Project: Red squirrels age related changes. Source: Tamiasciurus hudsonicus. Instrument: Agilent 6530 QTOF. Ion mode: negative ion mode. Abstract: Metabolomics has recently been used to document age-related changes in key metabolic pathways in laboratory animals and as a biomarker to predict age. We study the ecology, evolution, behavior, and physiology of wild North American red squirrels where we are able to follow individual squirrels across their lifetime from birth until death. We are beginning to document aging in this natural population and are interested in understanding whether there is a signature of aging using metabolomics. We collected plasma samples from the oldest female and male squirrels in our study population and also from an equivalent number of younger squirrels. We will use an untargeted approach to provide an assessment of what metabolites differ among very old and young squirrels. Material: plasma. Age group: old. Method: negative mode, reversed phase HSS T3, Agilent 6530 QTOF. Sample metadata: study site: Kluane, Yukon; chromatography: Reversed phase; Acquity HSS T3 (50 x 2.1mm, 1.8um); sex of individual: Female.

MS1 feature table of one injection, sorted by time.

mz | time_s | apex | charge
833.526 | 1526 | 2.0e3 | -
715.576 | 1526 | 1.6e3 | -
884.548 | 1526 | 1.4e3 | -
171.945 | 1526 | 1.3e3 | -
796.591 | 1526 | 1.3e3 | -
871.607 | 1526 | 4.1e3 | -
889.577 | 1526 | 1.9e3 | 1
702.547 | 1527 | 2.6e3 | 1
883.556 | 1527 | 2.5e3 | -
768.556 | 1527 | 4.6e3 | 1
794.594 | 1527 | 1.9e3 | 1
636.559 | 1528 | 4.8e3 | 1
792.560 | 1528 | 6.9e3 | -
948.597 | 1528 | 5.9e3 | 1
870.582 | 1528 | 4.4e3 | -
838.597 | 1528 | 2.9e3 | 1
626.529 | 1528 | 2.1e3 | 1
661.506 | 1529 | 4.5e3 | 1
651.477 | 1530 | 4.7e3 | 1
992.581 | 1531 | 2.8e3 | -
818.538 | 1531 | 2.5e3 | 1
914.568 | 1531 | 2.4e3 | 1
134.889 | 1531 | 2.1e3 | -
612.556 | 1531 | 2.1e3 | 1
868.607 | 1532 | 4.6e3 | 1
943.559 | 1532 | 1.9e3 | -
982.557 | 1532 | 1.3e3 | 1
993.584 | 1532 | 1.7e3 | -
174.954 | 1533 | 3.9e3 | -
796.562 | 1533 | 3.2e3 | 1
136.891 | 1533 | 1.8e3 | -
164.922 | 1533 | 1.3e3 | -
886.544 | 1533 | 1.3e3 | -
874.578 | 1533 | 4.7e3 | 1
942.557 | 1533 | 3.3e3 | -
814.598 | 1533 | 2.5e3 | 1
864.566 | 1533 | 1.5e3 | -
883.569 | 1534 | 1.8e3 | -
776.560 | 1535 | 2.6e3 | 1
142.930 | 1535 | 1.3e3 | -
742.530 | 1535 | 7.0e3 | 1
794.533 | 1535 | 3.6e3 | 1
836.599 | 1536 | 2.1e3 | -
102.944 | 1536 | 1.9e3 | -
164.920 | 1536 | 1.3e3 | -
912.593 | 1536 | 6.4e3 | 1
597.305 | 1536 | 2.2e3 | 1
930.544 | 1536 | 1.8e3 | 1
834.577 | 1537 | 4.6e3 | 1
862.546 | 1537 | 2.1e3 | -
155.865 | 1537 | 1.9e3 | -
902.565 | 1537 | 2.3e3 | 1
165.895 | 1538 | 2.9e3 | -
980.578 | 1538 | 2.2e3 | -
207.923 | 1538 | 2.0e3 | -
119.908 | 1539 | 6.6e3 | -
847.591 | 1539 | 1.9e3 | -
205.840 | 1539 | 1.4e3 | -
153.868 | 1539 | 2.6e3 | -
348.956 | 1539 | 1.9e3 | -
159.949 | 1539 | 1.7e3 | -
908.601 | 1540 | 2.8e3 | 1
207.837 | 1540 | 1.3e3 | -
614.529 | 1540 | 5.2e3 | 1
890.566 | 1541 | 3.5e3 | 1
624.557 | 1542 | 7.1e3 | 1
820.560 | 1542 | 1.7e3 | 1
829.643 | 1542 | 2.9e3 | -
85.947 | 1542 | 1.5e3 | -
174.952 | 1543 | 3.7e3 | -
826.580 | 1543 | 1.3e3 | -
918.553 | 1543 | 4.8e3 | 1
862.556 | 1543 | 1.9e3 | 1
859.537 | 1544 | 4.6e3 | 1
957.738 | 1544 | 1.5e3 | 1
103.937 | 1544 | 1.4e3 | -
147.927 | 1544 | 2.7e3 | -
509.289 | 1544 | 2.1e3 | 1
744.783 | 1545 | 1.3e3 | -
990.752 | 1545 | 1.3e3 | 1
794.568 | 1546 | 2.1e3 | 1
159.947 | 1547 | 2.1e3 | -
102.939 | 1547 | 1.9e3 | -
904.542 | 1547 | 1.5e3 | -
828.491 | 1547 | 1.4e3 | 1
884.593 | 1547 | 2.4e3 | -
796.549 | 1548 | 4.2e3 | 1
885.572 | 1548 | 2.1e3 | -
171.945 | 1548 | 1.3e3 | -
962.564 | 1549 | 1.8e3 | 1
164.922 | 1549 | 1.3e3 | -
968.581 | 1550 | 4.2e3 | 1
845.629 | 1550 | 2.4e3 | 1
986.551 | 1550 | 1.6e3 | 1
923.648 | 1551 | 3.2e3 | 1
362.946 | 1551 | 2.7e3 | 1
845.635 | 1551 | 2.3e3 | -
958.553 | 1551 | 2.0e3 | -
883.536 | 1551 | 1.8e3 | -
348.956 | 1552 | 1.4e3 | -
830.595 | 1553 | 2.1e3 | 1
221.904 | 1553 | 1.4e3 | -
395.389 | 1555 | 3.3e3 | 1
776.560 | 1555 | 1.5e3 | 1
627.476 | 1557 | 2.4e3 | 1
817.640 | 1557 | 3.7e3 | 1
138.894 | 1557 | 1.3e3 | -
102.942 | 1558 | 2.8e3 | -
848.594 | 1559 | 5.4e3 | 1
918.574 | 1559 | 1.8e3 | -
984.567 | 1559 | 1.7e3 | -
994.596 | 1560 | 3.6e3 | 1
944.569 | 1560 | 2.1e3 | 1
348.949 | 1560 | 1.4e3 | -
916.582 | 1561 | 2.8e3 | 1
226.978 | 1561 | 1.4e3 | -
882.623 | 1562 | 2.4e3 | -
195.813 | 1563 | 1.3e3 | -
885.557 | 1563 | 1.5e3 | -
352.917 | 1563 | 1.5e3 | -
102.933 | 1564 | 2.6e3 | -
690.579 | 1564 | 1.3e3 | 1
786.554 | 1564 | 1.4e3 | 1
677.493 | 1565 | 1.4e3 | 1
843.656 | 1565 | 2.6e3 | 1
197.808 | 1566 | 1.6e3 | -
883.537 | 1567 | 1.3e3 | -
660.571 | 1567 | 2.9e3 | 1
102.942 | 1567 | 2.7e3 | -
670.599 | 1568 | 1.4e3 | 1
340.203 | 1568 | 1.3e3 | -
818.628 | 1568 | 1.9e3 | 1
828.655 | 1568 | 1.8e3 | -
756.546 | 1569 | 4.6e3 | 1
173.930 | 1569 | 4.6e3 | -
164.923 | 1569 | 1.8e3 | -
778.575 | 1569 | 1.7e3 | 1
339.200 | 1571 | 5.3e3 | -
860.579 | 1572 | 1.6e3 | -
653.492 | 1573 | 7.4e3 | 1
663.522 | 1573 | 2.9e3 | 1
477.304 | 1573 | 1.7e3 | -
812.571 | 1574 | 1.9e3 | 1
793.614 | 1574 | 1.5e3 | -
792.611 | 1575 | 2.2e3 | -
796.554 | 1576 | 1.4e3 | 1
173.930 | 1577 | 4.7e3 | -
846.625 | 1577 | 4.6e3 | 1
728.559 | 1577 | 4.0e3 | 1
844.652 | 1577 | 1.8e3 | 1
914.606 | 1577 | 1.6e3 | -
843.658 | 1577 | 1.4e3 | -
885.598 | 1577 | 1.4e3 | -
884.626 | 1577 | 1.9e3 | -
101.024 | 1578 | 2.8e3 | -
782.561 | 1579 | 1.4e3 | 1
289.919 | 1580 | 1.7e3 | -
188.904 | 1582 | 1.3e3 | -
164.919 | 1582 | 1.6e3 | -
200.859 | 1583 | 1.8e3 | -
230.871 | 1584 | 1.8e3 | -
249.844 | 1584 | 1.5e3 | -
102.941 | 1584 | 3.1e3 | -
184.911 | 1584 | 1.3e3 | -
303.899 | 1585 | 1.6e3 | -
183.856 | 1585 | 1.3e3 | -
132.869 | 1586 | 1.3e3 | -
954.602 | 1588 | 1.2e3 | -
818.629 | 1589 | 6.8e3 | 1
821.632 | 1589 | 6.0e3 | -
968.637 | 1589 | 2.2e3 | -
823.631 | 1590 | 2.9e3 | 1
886.612 | 1590 | 2.4e3 | -
985.593 | 1590 | 1.3e3 | 1
958.609 | 1590 | 1.3e3 | 1
917.606 | 1590 | 2.8e3 | 1
961.616 | 1590 | 1.3e3 | 1
967.635 | 1591 | 3.4e3 | -
889.615 | 1591 | 3.1e3 | 1
822.633 | 1591 | 3.1e3 | -
798.565 | 1591 | 2.4e3 | 1
957.607 | 1591 | 1.8e3 | -
164.915 | 1592 | 1.7e3 | -
101.024 | 1593 | 2.6e3 | -
303.896 | 1594 | 1.2e3 | -
654.560 | 1595 | 1.8e3 | 1
750.535 | 1595 | 1.4e3 | -
834.623 | 1596 | 2.9e3 | 1
917.629 | 1597 | 2.0e3 | 1
362.947 | 1597 | 1.9e3 | -
173.930 | 1598 | 6.1e3 | -
984.627 | 1598 | 1.4e3 | -
987.635 | 1598 | 1.4e3 | 1
985.610 | 1598 | 1.3e3 | -
847.647 | 1598 | 7.4e3 | 1
993.650 | 1598 | 4.2e3 | 1
943.623 | 1598 | 3.6e3 | 1
915.633 | 1598 | 3.6e3 | 1
987.627 | 1598 | 1.5e3 | 1
630.560 | 1599 | 2.1e3 | 1
726.537 | 1599 | 2.0e3 | 1
640.590 | 1599 | 1.5e3 | 1
983.620 | 1600 | 2.2e3 | -
743.582 | 1600 | 1.4e3 | -
132.869 | 1602 | 1.2e3 | -
164.923 | 1603 | 1.8e3 | -
680.575 | 1604 | 1.9e3 | 1
684.615 | 1604 | 5.1e3 | 1
776.550 | 1604 | 2.5e3 | 1
677.588 | 1605 | 1.5e3 | -
768.563 | 1605 | 1.4e3 | 1
173.930 | 1605 | 4.6e3 | -
102.943 | 1606 | 3.2e3 | -
138.894 | 1606 | 1.3e3 | -
629.494 | 1607 | 2.1e3 | -
230.870 | 1608 | 1.8e3 | -
303.899 | 1609 | 1.6e3 | -
928.624 | 1609 | 2.0e3 | 1
738.533 | 1610 | 4.3e3 | -
861.627 | 1610 | 3.1e3 | -
644.559 | 1610 | 1.7e3 | 1
860.635 | 1610 | 5.4e3 | -
643.564 | 1610 | 1.8e3 | -
850.613 | 1611 | 1.3e3 | 1
188.903 | 1611 | 1.5e3 | -
173.929 | 1612 | 4.8e3 | -
642.559 | 1612 | 4.4e3 | -
739.536 | 1612 | 2.5e3 | -
652.588 | 1612 | 1.8e3 | -
184.910 | 1612 | 1.3e3 | -
102.934 | 1613 | 3.1e3 | -
701.603 | 1614 | 2.1e3 | -
702.601 | 1615 | 1.9e3 | 1
710.628 | 1615 | 2.1e3 | 1
700.601 | 1616 | 4.5e3 | -
303.897 | 1617 | 1.4e3 | -
861.549 | 1620 | 1.3e3 | -
230.871 | 1621 | 2.1e3 | -
289.919 | 1621 | 1.7e3 | -
861.562 | 1622 | 1.3e3 | -
284.878 | 1623 | 1.5e3 | -
764.553 | 1624 | 1.4e3 | 1
473.474 | 1625 | 1.3e3 | -
199.851 | 1625 | 1.3e3 | -
655.508 | 1626 | 6.0e3 | 1
665.537 | 1627 | 1.6e3 | 1
198.931 | 1627 | 2.4e3 | -
679.508 | 1628 | 1.3e3 | 1
102.933 | 1628 | 3.3e3 | -
102.953 | 1628 | 2.5e3 | -
164.925 | 1628 | 1.9e3 | -
138.895 | 1629 | 1.2e3 | -
173.958 | 1630 | 2.2e3 | -
845.675 | 1631 | 7.5e3 | 1
913.664 | 1631 | 2.9e3 | 1
835.646 | 1631 | 2.1e3 | 1
903.631 | 1632 | 1.4e3 | 1
914.665 | 1632 | 1.5e3 | -
729.383 | 1634 | 3.6e3 | -
164.924 | 1634 | 1.6e3 | -
861.549 | 1634 | 1.3e3 | 1
173.928 | 1635 | 4.8e3 | -
102.940 | 1636 | 3.1e3 | -
138.894 | 1638 | 1.3e3 | -
284.880 | 1638 | 1.6e3 | -
730.387 | 1638 | 1.6e3 | -
284.877 | 1639 | 1.5e3 | -
475.292 | 1640 | 1.7e3 | -
601.328 | 1643 | 1.5e3 | -
600.324 | 1645 | 5.3e3 | -
814.585 | 1645 | 1.7e3 | -
102.940 | 1646 | 3.0e3 | -
856.689 | 1646 | 1.3e3 | -
135.897 | 1647 | 1.3e3 | -
886.652 | 1647 | 3.2e3 | -
942.635 | 1647 | 1.6e3 | 1
846.663 | 1648 | 2.1e3 | 1
688.602 | 1648 | 5.3e3 | 1
698.631 | 1648 | 2.4e3 | 1
173.927 | 1649 | 4.4e3 | -
255.233 | 1650 | 1.3e3 | -
164.923 | 1651 | 1.9e3 | -
667.308 | 1651 | 1.8e3 | -
750.554 | 1654 | 1.9e3 | 1
226.978 | 1657 | 1.3e3 | -
164.920 | 1658 | 1.5e3 | -
173.957 | 1659 | 2.0e3 | -
249.843 | 1659 | 1.4e3 | -
230.871 | 1661 | 2.3e3 | -
138.895 | 1661 | 1.3e3 | -
284.878 | 1663 | 1.4e3 | -
183.856 | 1664 | 1.7e3 | -
541.270 | 1664 | 1.4e3 | -
776.572 | 1667 | 1.5e3 | 1
135.897 | 1668 | 1.5e3 | -
475.289 | 1670 | 5.1e3 | -
200.859 | 1670 | 2.4e3 | -
249.844 | 1671 | 1.4e3 | -
164.923 | 1671 | 1.8e3 | -
184.909 | 1671 | 1.2e3 | -
259.870 | 1673 | 1.4e3 | -
860.539 | 1674 | 1.3e3 | -
102.941 | 1676 | 3.1e3 | -
184.913 | 1677 | 1.4e3 | -
203.972 | 1677 | 1.2e3 | -
362.947 | 1678 | 1.4e3 | -
159.947 | 1678 | 1.6e3 | -
945.638 | 1678 | 1.6e3 | 1
919.651 | 1678 | 1.5e3 | -
985.639 | 1679 | 1.9e3 | 1
927.679 | 1679 | 7.1e3 | 1
849.663 | 1679 | 4.7e3 | 1
995.666 | 1679 | 3.1e3 | -
195.817 | 1679 | 1.2e3 | -
173.928 | 1680 | 5.5e3 | -
102.934 | 1680 | 2.9e3 | -
917.649 | 1680 | 2.7e3 | 1
289.919 | 1680 | 1.4e3 | 1
231.931 | 1680 | 1.4e3 | -
996.669 | 1681 | 1.9e3 | 1
101.024 | 1681 | 2.6e3 | -
102.954 | 1682 | 2.3e3 | -
188.902 | 1683 | 1.4e3 | -
201.888 | 1683 | 1.5e3 | -
138.898 | 1683 | 1.3e3 | -
197.808 | 1683 | 1.3e3 | -
132.869 | 1684 | 1.4e3 | -
102.943 | 1685 | 2.9e3 | -
164.920 | 1687 | 2.0e3 | -
778.567 | 1689 | 1.9e3 | 1
188.902 | 1690 | 1.5e3 | -
201.885 | 1691 | 1.3e3 | -
659.594 | 1692 | 1.2e3 | -
754.565 | 1693 | 3.2e3 | 1
164.923 | 1694 | 1.9e3 | -
658.591 | 1694 | 2.4e3 | -
289.918 | 1700 | 1.4e3 | -
703.621 | 1701 | 3.2e3 | -
201.886 | 1701 | 1.2e3 | -
704.618 | 1701 | 2.9e3 | 1
712.647 | 1701 | 2.7e3 | 1
702.618 | 1702 | 6.0e3 | -
102.942 | 1703 | 3.4e3 | -
800.598 | 1703 | 2.6e3 | 1
230.872 | 1708 | 1.9e3 | -
780.581 | 1709 | 1.4e3 | -
249.843 | 1713 | 1.6e3 | -
888.586 | 1713 | 1.3e3 | -
255.232 | 1715 | 1.4e3 | -
164.924 | 1716 | 2.0e3 | -
230.871 | 1717 | 1.7e3 | -
835.535 | 1718 | 4.0e3 | -
102.943 | 1719 | 3.1e3 | -
164.920 | 1719 | 1.7e3 | -
230.874 | 1719 | 1.7e3 | -
836.539 | 1722 | 2.0e3 | 1
696.607 | 1723 | 1.4e3 | 1
792.582 | 1723 | 1.5e3 | 1
102.953 | 1724 | 2.4e3 | -
230.872 | 1730 | 1.8e3 | -
188.903 | 1732 | 1.8e3 | -
259.872 | 1732 | 1.2e3 | -
102.943 | 1732 | 3.1e3 | -
138.894 | 1733 | 1.3e3 | -
132.872 | 1737 | 1.4e3 | -
183.854 | 1744 | 1.3e3 | -
164.923 | 1747 | 2.1e3 | -
672.606 | 1755 | 1.4e3 | 1
230.871 | 1755 | 1.7e3 | -
768.581 | 1756 | 1.9e3 | -
102.941 | 1758 | 3.1e3 | -
159.947 | 1758 | 1.6e3 | -
102.953 | 1763 | 2.4e3 | -
159.947 | 1765 | 1.4e3 | -
218.956 | 1766 | 1.3e3 | -
909.549 | 1766 | 1.7e3 | 1
138.896 | 1768 | 1.3e3 | -
931.528 | 1770 | 1.8e3 | -
102.944 | 1772 | 2.8e3 | -
779.588 | 1774 | 1.9e3 | -
778.587 | 1775 | 2.9e3 | -
711.627 | 1775 | 1.7e3 | -
164.923 | 1780 | 2.2e3 | -
806.597 | 1783 | 1.8e3 | 1
132.869 | 1784 | 1.7e3 | -
135.897 | 1790 | 1.6e3 | -
102.943 | 1792 | 2.7e3 | -
